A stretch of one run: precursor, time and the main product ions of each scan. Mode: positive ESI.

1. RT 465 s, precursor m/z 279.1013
STRONG | 149.028	219.063	279.101
MEDIUM | 57.072	201.052
WEAK | 67.056	81.072	92.052	121.032	124.090	155.144	156.016	173.057	204.050

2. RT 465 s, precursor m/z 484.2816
STRONG | 88.042	299.267
MEDIUM | 57.072	60.046	69.072	71.088	81.072	85.103	95.088	98.987	106.053	155.014	379.235	473.879

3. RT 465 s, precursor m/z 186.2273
STRONG | 119.979	186.227
MEDIUM | 57.072	59.942	74.099	100.970	115.957	116.955	116.976	117.963	117.983	118.971	130.163	132.961

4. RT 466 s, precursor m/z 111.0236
STRONG | 70.067	88.007	97.012
MEDIUM | 83.063	87.007	93.048
WEAK | 79.001	89.005	94.120

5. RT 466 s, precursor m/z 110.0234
STRONG | 87.007
MEDIUM | 78.001	96.012

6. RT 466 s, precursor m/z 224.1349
STRONG | 93.073	113.967	141.963	159.974	165.059	224.134
MEDIUM | 56.944	58.067	72.939	79.057	91.057	97.971	121.068	131.978

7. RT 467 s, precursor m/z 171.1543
STRONG | 72.046	89.073	171.154
MEDIUM | 55.056	83.088

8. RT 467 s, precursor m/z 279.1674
STRONG | 149.028
MEDIUM | 57.072	201.053	219.063
WEAK | 121.032

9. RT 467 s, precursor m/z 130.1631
STRONG | 87.007	88.115	130.163
MEDIUM | 57.072	74.099	78.001	96.012	113.967
WEAK | 74.026	86.009

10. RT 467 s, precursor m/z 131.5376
STRONG | 86.099	88.007	97.012
MEDIUM | 115.967
WEAK | 69.072	72.083	79.001	87.007	100.017	106.018	116.975

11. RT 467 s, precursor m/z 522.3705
STRONG | 86.099	104.110	184.079
MEDIUM | 60.083	71.075	81.072	125.004	522.371
WEAK | 55.056	69.072	98.987	504.359

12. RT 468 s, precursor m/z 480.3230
STRONG | 339.299
MEDIUM | 55.056	62.062	69.072	81.072	83.088	93.073	95.088	97.104	109.104	121.104	165.096	184.078	462.312

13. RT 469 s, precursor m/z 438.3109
STRONG | 266.292	284.303	420.300	438.310
MEDIUM | 55.056	67.056	69.072	83.088	84.083	98.987	155.015
WEAK | 56.051	58.067	266.320

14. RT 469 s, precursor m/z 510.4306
STRONG | 149.101
MEDIUM | 81.072	95.088	109.105	119.089	151.080	177.097	339.299	411.375	429.349	489.204
WEAK | 83.088	191.112	353.255

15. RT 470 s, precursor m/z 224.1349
STRONG | 93.073	113.967	141.963	159.974	165.059	224.134
MEDIUM | 56.944	58.067	72.939	79.056	91.057	97.972	121.068	131.978

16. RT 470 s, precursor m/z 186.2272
STRONG | 186.227
MEDIUM | 57.072	59.942	74.099	100.970	115.957	116.955	117.963	118.971	119.979	130.163
WEAK | 116.975	162.972	163.970

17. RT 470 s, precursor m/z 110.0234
STRONG | 87.007
MEDIUM | 78.001	96.013
WEAK | 72.939

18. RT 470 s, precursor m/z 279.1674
STRONG | 149.028
MEDIUM | 201.052	219.063
WEAK | 57.072	121.032

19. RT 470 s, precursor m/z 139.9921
STRONG | 58.067	98.074	116.975
MEDIUM | 55.031	57.937	69.072	70.067	77.882	83.063	97.078	99.058	122.075	123.096
WEAK | 94.117

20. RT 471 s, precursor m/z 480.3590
STRONG | 86.099	104.110	125.003	184.079	339.299	480.359
MEDIUM | 55.056	60.083	62.062	69.072	71.075	98.987	181.031
WEAK | 95.088

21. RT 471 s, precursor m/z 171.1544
STRONG | 72.046	89.073	171.154
MEDIUM | 55.056	83.088
WEAK | 71.028

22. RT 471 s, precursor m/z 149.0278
STRONG | 67.031	149.028
MEDIUM | 65.041	93.036	108.072	121.032	121.043
WEAK | 74.050

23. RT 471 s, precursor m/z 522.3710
STRONG | 86.099	104.110	184.079	522.370
MEDIUM | 60.083	125.003	504.360
WEAK | 71.075

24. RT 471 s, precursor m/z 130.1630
STRONG | 87.007	88.115	130.163
MEDIUM | 57.072	74.098	78.001	113.967
WEAK | 74.026	84.083	86.009	96.012

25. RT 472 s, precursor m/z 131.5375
STRONG | 86.099	88.007	97.012
MEDIUM | 87.007	115.967	116.975
WEAK | 69.072	79.001

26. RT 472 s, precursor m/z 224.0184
STRONG | 93.073	113.967	141.963	159.974	165.059
MEDIUM | 56.944	58.067	72.939	79.057	91.057	97.972	121.068	131.978	155.979

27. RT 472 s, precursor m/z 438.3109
STRONG | 266.292	284.303	420.299	438.310
MEDIUM | 55.056	56.051	57.072	58.067	69.072	84.083	98.987	155.015	364.272
WEAK | 67.056

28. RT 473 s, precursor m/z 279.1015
STRONG | 149.028	219.063	279.101
MEDIUM | 67.056	81.072	201.052
WEAK | 57.072	92.052	121.032	124.091	173.056

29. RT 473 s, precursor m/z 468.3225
STRONG | 327.299
MEDIUM | 57.035	57.072	62.062	69.072	71.088	81.073	85.103	95.088	98.987	147.125	155.015	296.303	390.397

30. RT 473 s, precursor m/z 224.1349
STRONG | 93.073	113.967	141.963	159.974	165.059	224.135
MEDIUM | 56.944	58.067	72.939	79.057	91.057	97.972	121.068	131.978

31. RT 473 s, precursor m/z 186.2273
STRONG | 186.227
MEDIUM | 57.072	74.098	100.970	115.957	116.955	118.971	119.979	130.163
WEAK | 59.942	116.975	117.963	117.972	163.970

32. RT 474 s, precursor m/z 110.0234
STRONG | 87.007
MEDIUM | 78.001	96.012

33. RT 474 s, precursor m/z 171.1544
STRONG | 72.047	89.074	171.154
MEDIUM | 55.056	83.088
WEAK | 100.115	152.907	156.857

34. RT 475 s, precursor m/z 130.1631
STRONG | 87.007	88.115	130.163
MEDIUM | 57.072	74.098	78.001	96.012	113.967
WEAK | 74.026	84.083	86.009

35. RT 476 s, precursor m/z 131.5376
STRONG | 86.099	88.007	97.012
MEDIUM | 115.967
WEAK | 69.072	79.001	87.006	116.975

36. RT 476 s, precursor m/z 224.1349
STRONG | 93.073	113.967	141.963	159.974	165.059	224.134
MEDIUM | 56.944	72.939	79.056	91.057	97.972	121.068	131.978	155.979

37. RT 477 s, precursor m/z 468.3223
STRONG | 327.298
MEDIUM | 57.072	62.062	67.056	69.072	71.087	83.088	88.979	95.088	98.988	119.031	155.015	311.282	407.271

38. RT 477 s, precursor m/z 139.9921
STRONG | 58.067	116.975
MEDIUM | 55.031	57.937	69.072	70.067	80.008	83.063	114.845	124.051

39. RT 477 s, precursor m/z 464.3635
STRONG | 84.083	151.080	292.308	310.319	446.310
MEDIUM | 55.056	67.056	69.072	81.072	95.088	98.987	150.072	191.112	428.341

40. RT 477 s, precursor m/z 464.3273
STRONG | 81.072	151.080	292.308	310.319	446.308	464.323
MEDIUM | 55.056	67.056	69.072	70.067	84.083	95.088	98.987	150.072

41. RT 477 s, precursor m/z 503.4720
STRONG | 123.120	503.471
MEDIUM | 58.067	67.056	81.072	95.088	110.063	364.331	430.381
WEAK | 69.072	80.967	84.083	259.927	342.789

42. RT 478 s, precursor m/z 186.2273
STRONG | 186.227
MEDIUM | 57.072	59.942	100.970	115.957	116.955	118.971	119.979	130.163
WEAK | 74.099	117.983	118.978	134.966	163.970

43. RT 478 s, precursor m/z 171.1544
STRONG | 72.047	83.088	89.073	171.154
MEDIUM | 55.056	100.115
WEAK | 71.907

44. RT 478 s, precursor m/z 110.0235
STRONG | 87.007
MEDIUM | 78.001	96.012

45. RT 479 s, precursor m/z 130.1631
STRONG | 87.007	88.115	130.163
MEDIUM | 57.072	72.083	74.098	78.001	85.078	87.094	96.012	113.074	113.967
WEAK | 70.067	74.026

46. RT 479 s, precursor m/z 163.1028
STRONG | 54.036	81.047	82.055	122.075	123.083	163.103
MEDIUM | 95.063	136.091	140.086
WEAK | 121.080

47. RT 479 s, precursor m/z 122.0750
STRONG | 81.047	122.075
MEDIUM | 54.036	82.055	95.063
WEAK | 64.020	68.051	79.939	82.051	105.048	105.073

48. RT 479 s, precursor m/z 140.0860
STRONG | 58.067	98.074	116.975	122.075	140.086
MEDIUM | 55.031	57.937	58.031	69.072	70.067	72.083	83.063	99.058	123.095

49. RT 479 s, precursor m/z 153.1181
STRONG | 89.005	98.010	111.082	112.090	153.118
MEDIUM | 70.067	71.063	72.083	79.999	88.007	95.063	110.075	111.095	117.963

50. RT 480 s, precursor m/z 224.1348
STRONG | 93.073	113.967	141.963	159.974	165.059	224.135
MEDIUM | 56.944	72.939	79.057	91.057	97.972	121.068	131.978	155.979

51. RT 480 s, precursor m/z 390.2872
STRONG | 164.088	165.096	390.287
MEDIUM | 67.056	81.072	109.105	121.069	136.092	137.100	177.095	205.128	344.279	372.276
WEAK | 137.063

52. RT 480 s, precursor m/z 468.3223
STRONG | 327.298
MEDIUM | 57.072	62.062	67.056	69.072	71.088	85.103	95.088	98.987	109.105	155.015	296.304
WEAK | 81.072	198.060

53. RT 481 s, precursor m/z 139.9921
STRONG | 58.067	98.074	116.975	122.075
MEDIUM | 55.031	57.047	57.937	58.031	69.072	70.067	81.047	83.063	99.058	123.095

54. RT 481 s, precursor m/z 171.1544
STRONG | 72.047	89.073	171.154
MEDIUM | 55.056	83.088
WEAK | 81.915	122.094

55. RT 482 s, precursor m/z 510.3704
STRONG | 86.099	104.110	184.079	510.370
MEDIUM | 60.083	71.075	95.088	98.987	125.003	149.100	492.357
WEAK | 57.072	69.072	433.850

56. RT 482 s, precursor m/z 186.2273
STRONG | 186.227
MEDIUM | 57.072	74.099	100.970	118.971	119.979	130.163
WEAK | 59.942	115.958	116.955	116.975	117.963	162.971	163.969

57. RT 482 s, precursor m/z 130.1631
STRONG | 87.007	88.115	130.163
MEDIUM | 57.072	74.099	78.001	113.967
WEAK | 74.026	84.083	86.099	96.012

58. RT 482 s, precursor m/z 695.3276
STRONG | 695.328
MEDIUM | 51.067	59.963	185.905	431.236	445.255	503.260	504.264	563.278	605.292

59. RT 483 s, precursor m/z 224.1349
STRONG | 93.073	113.967	141.963	159.974	165.059	224.134
MEDIUM | 56.944	58.067	72.939	79.057	91.057	97.971	121.068	131.978

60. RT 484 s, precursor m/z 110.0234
STRONG | 87.007
MEDIUM | 78.001
WEAK | 72.939	96.012

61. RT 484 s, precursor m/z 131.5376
STRONG | 86.099	88.007
MEDIUM | 97.012	115.968
WEAK | 69.072	72.083	79.001	87.007

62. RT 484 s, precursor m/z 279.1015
STRONG | 149.028	219.063	279.101
MEDIUM | 201.052
WEAK | 57.072	83.986	105.073	108.047	124.091	173.057	204.050

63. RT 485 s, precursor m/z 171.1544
STRONG | 72.046	89.073	171.154
MEDIUM | 55.056	83.088
WEAK | 81.974

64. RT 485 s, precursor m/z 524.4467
STRONG | 165.096	443.364
MEDIUM | 69.072	81.072	95.088	109.104	149.100	177.096	184.079	191.112	205.128	320.090	425.354	461.372

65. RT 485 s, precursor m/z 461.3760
STRONG | 165.096
MEDIUM | 55.056	69.072	81.072	95.088	109.104	123.121	137.100	149.101	163.116	177.096	205.128	425.353	443.363

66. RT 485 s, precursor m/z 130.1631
STRONG | 87.007	88.115	130.163
MEDIUM | 57.072	74.098	78.001	113.967
WEAK | 74.026	84.083	86.009	86.099	96.012

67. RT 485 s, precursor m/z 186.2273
STRONG | 186.227
MEDIUM | 57.072	100.970	116.955	118.971	119.978	130.163
WEAK | 59.942	74.099	115.957	116.975	117.963	133.969	163.970

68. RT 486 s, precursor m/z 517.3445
STRONG | 81.072	123.120	517.346
MEDIUM | 55.056	58.067	67.056	69.072	79.056	84.083	85.105	95.088	98.137	190.823	444.395

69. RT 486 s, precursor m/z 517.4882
STRONG | 81.072	123.120	517.487
MEDIUM | 58.067	67.056	69.072	84.083	95.088	444.397
WEAK | 76.989	83.088	110.064	143.134	204.907

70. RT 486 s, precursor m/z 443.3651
STRONG | 165.096
MEDIUM | 67.056	69.072	81.072	95.088	109.104	119.089	149.100	163.116	177.096	191.113	205.129	425.354	443.364

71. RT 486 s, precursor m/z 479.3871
STRONG | 165.096
MEDIUM | 67.056	69.072	81.072	95.088	109.104	123.121	149.100	163.116	177.096	191.111	205.128	425.354	443.364

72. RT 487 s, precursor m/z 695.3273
STRONG | 563.281	695.325
MEDIUM | 431.236	445.250	504.265
WEAK | 430.226	459.268	489.244

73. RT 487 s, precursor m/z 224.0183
STRONG | 93.073	113.967	141.963	159.974	165.059
MEDIUM | 56.944	58.067	72.939	79.057	91.057	97.972	121.068	131.978	155.979

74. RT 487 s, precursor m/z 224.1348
STRONG | 93.073	113.967	141.963	159.974	165.059	224.134
MEDIUM | 56.944	58.067	72.939	79.056	91.057	97.971	121.068	131.978

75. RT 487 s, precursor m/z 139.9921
STRONG | 58.067	83.063	116.975
MEDIUM | 55.031	57.937	67.922	69.072	70.067	72.083	74.959	119.840

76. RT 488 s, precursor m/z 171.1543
STRONG | 72.046	89.073	171.154
MEDIUM | 55.056	83.088	100.115
WEAK | 101.941

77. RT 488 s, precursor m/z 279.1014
STRONG | 149.028	219.063	279.101
MEDIUM | 173.056	201.052
WEAK | 57.072	81.072	105.073	124.091	156.016	168.894	204.050	254.959

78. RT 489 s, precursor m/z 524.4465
STRONG | 165.096	184.079	443.364
MEDIUM | 69.072	81.072	86.099	95.088	125.004	149.100	163.116	205.128	387.299	425.354
WEAK | 123.120

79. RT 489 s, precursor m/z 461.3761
STRONG | 165.096
MEDIUM | 67.056	69.072	81.072	95.088	109.104	123.120	137.100	149.100	163.116	177.096	191.111	205.128	443.365

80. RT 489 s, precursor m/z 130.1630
STRONG | 87.007	88.115	130.163
MEDIUM | 57.072	72.083	74.099	78.001	113.967
WEAK | 55.056	59.062	70.067	74.026	85.078	96.012

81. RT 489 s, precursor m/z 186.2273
STRONG | 186.227
MEDIUM | 57.072	74.098	118.971	119.979	130.163
WEAK | 100.970	115.958	116.955	116.965	116.975	117.963	117.984	163.969

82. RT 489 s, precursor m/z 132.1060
STRONG | 86.099	88.007
MEDIUM | 69.072	89.005	97.012	98.010	115.967
WEAK | 72.083	79.001	117.963	132.106

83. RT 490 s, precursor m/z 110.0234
STRONG | 87.007
MEDIUM | 78.001	96.012

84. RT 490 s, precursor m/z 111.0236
STRONG | 70.067	88.007
MEDIUM | 68.051	87.007	94.068	96.071	97.012
WEAK | 56.051	69.047	74.933	83.063	84.083	93.047

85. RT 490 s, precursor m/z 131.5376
STRONG | 86.099	88.007
MEDIUM | 69.072	72.083	97.012	115.968
WEAK | 79.001	87.007	116.975

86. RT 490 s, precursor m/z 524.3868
STRONG | 86.099	184.079
MEDIUM | 60.083	125.004	165.096
WEAK | 524.385

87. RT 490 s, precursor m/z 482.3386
STRONG | 341.314
MEDIUM | 57.035	57.072	67.056	71.088	83.088	85.104	95.088
WEAK | 81.072	97.104	276.711	366.364

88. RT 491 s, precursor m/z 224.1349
STRONG | 93.073	113.967	141.963	159.974	165.059	224.134
MEDIUM | 56.944	58.067	72.939	79.056	91.057	97.972	121.068	131.978

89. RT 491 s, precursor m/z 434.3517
STRONG | 137.064	177.096	416.340
MEDIUM | 81.072	95.088	108.060	109.104	121.068	136.056	138.072	150.072	175.080	398.329	434.350

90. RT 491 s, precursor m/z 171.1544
STRONG | 72.046	89.073	171.154
MEDIUM | 55.056	83.088

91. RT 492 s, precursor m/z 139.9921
STRONG | 58.067	98.074	116.975	122.075
MEDIUM | 55.031	57.937	58.031	69.072	70.067	81.047	83.063	97.079	99.058	123.095

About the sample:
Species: Mus musculus
Mass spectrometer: Q Exactive
Data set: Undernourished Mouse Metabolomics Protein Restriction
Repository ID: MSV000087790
